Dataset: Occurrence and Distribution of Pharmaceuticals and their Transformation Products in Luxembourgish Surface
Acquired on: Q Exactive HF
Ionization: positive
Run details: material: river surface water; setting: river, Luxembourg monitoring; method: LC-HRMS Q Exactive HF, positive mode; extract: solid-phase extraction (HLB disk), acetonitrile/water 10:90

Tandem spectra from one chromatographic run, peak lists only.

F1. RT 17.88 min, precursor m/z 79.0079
strong (>30%): 61.011 63.998
medium (5-30%): 62.019
weak (<5%): 62.990

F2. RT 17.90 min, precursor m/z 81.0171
strong (>30%): 65.994 81.017
medium (5-30%): 63.007
weak (<5%): 64.014 64.986 79.054

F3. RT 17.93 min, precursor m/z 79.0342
strong (>30%): 61.011 63.998
medium (5-30%): 62.019
weak (<5%): 62.990

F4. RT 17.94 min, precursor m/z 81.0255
strong (>30%): 63.007 65.994
medium (5-30%): 64.014
weak (<5%): 64.986 79.054

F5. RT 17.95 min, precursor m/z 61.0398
strong (>30%): 61.011 61.065
medium (5-30%): 61.040

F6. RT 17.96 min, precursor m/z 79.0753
strong (>30%): 61.011 63.998
medium (5-30%): 62.019
weak (<5%): 62.990

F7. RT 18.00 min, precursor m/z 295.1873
strong (>30%): 295.188
medium (5-30%): 95.086 109.101 161.096 189.091 277.160 277.216
weak (<5%): 149.133 235.148 277.124

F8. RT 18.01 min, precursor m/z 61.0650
strong (>30%): 61.011 61.065
medium (5-30%): 61.040

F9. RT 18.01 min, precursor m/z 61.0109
strong (>30%): 61.011 61.065
medium (5-30%): 61.040

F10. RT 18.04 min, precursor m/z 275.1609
strong (>30%): 275.162
medium (5-30%): 95.086 109.101 159.117 215.143 215.179 243.138 257.154 257.190 261.149

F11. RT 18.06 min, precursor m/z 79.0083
strong (>30%): 61.011 63.998
medium (5-30%): 62.019
weak (<5%): 62.990

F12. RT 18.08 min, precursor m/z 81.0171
strong (>30%): 65.994 81.017
medium (5-30%): 63.007 64.014
weak (<5%): 64.986 79.054

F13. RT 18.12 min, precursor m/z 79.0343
strong (>30%): 61.011 63.998
medium (5-30%): 62.019
weak (<5%): 62.990

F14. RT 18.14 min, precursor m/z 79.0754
strong (>30%): 61.011 63.998
medium (5-30%): 62.019
weak (<5%): 62.990

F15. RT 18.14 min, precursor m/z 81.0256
strong (>30%): 63.007 65.994
medium (5-30%): 64.014
weak (<5%): 64.986 79.054

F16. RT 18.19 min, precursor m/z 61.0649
strong (>30%): 61.011 61.065
medium (5-30%): 61.040

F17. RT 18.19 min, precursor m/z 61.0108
strong (>30%): 61.011 61.065
medium (5-30%): 61.040

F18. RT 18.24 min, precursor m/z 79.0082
strong (>30%): 61.011 63.998
medium (5-30%): 62.019
weak (<5%): 62.990

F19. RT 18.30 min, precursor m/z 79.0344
strong (>30%): 61.011 63.998
medium (5-30%): 62.019
weak (<5%): 62.990

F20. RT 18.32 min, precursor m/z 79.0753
strong (>30%): 61.011 63.998
medium (5-30%): 62.019
weak (<5%): 62.990

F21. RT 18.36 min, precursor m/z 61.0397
strong (>30%): 61.011 61.065
medium (5-30%): 61.040

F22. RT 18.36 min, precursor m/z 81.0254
strong (>30%): 63.007 65.994
medium (5-30%): 64.014
weak (<5%): 64.986 79.054

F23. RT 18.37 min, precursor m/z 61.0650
strong (>30%): 61.011 61.065
medium (5-30%): 61.040

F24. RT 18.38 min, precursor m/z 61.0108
strong (>30%): 61.011 61.065
medium (5-30%): 61.040

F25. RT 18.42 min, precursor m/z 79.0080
strong (>30%): 61.011 63.998
medium (5-30%): 62.019
weak (<5%): 62.990

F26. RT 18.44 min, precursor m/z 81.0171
strong (>30%): 65.994 81.017
medium (5-30%): 63.007 64.014
weak (<5%): 64.986 79.054

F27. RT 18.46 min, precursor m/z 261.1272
strong (>30%): 243.117 261.130
medium (5-30%): 91.054 105.034 157.065 165.070 183.081 201.164 228.094
weak (<5%): 233.133

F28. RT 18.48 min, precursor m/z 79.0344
strong (>30%): 61.011 63.998
medium (5-30%): 62.019
weak (<5%): 62.990

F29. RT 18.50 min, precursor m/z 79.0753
strong (>30%): 61.011 63.998
medium (5-30%): 62.019
weak (<5%): 62.990

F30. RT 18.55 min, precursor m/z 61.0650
strong (>30%): 61.011 61.065
medium (5-30%): 61.040
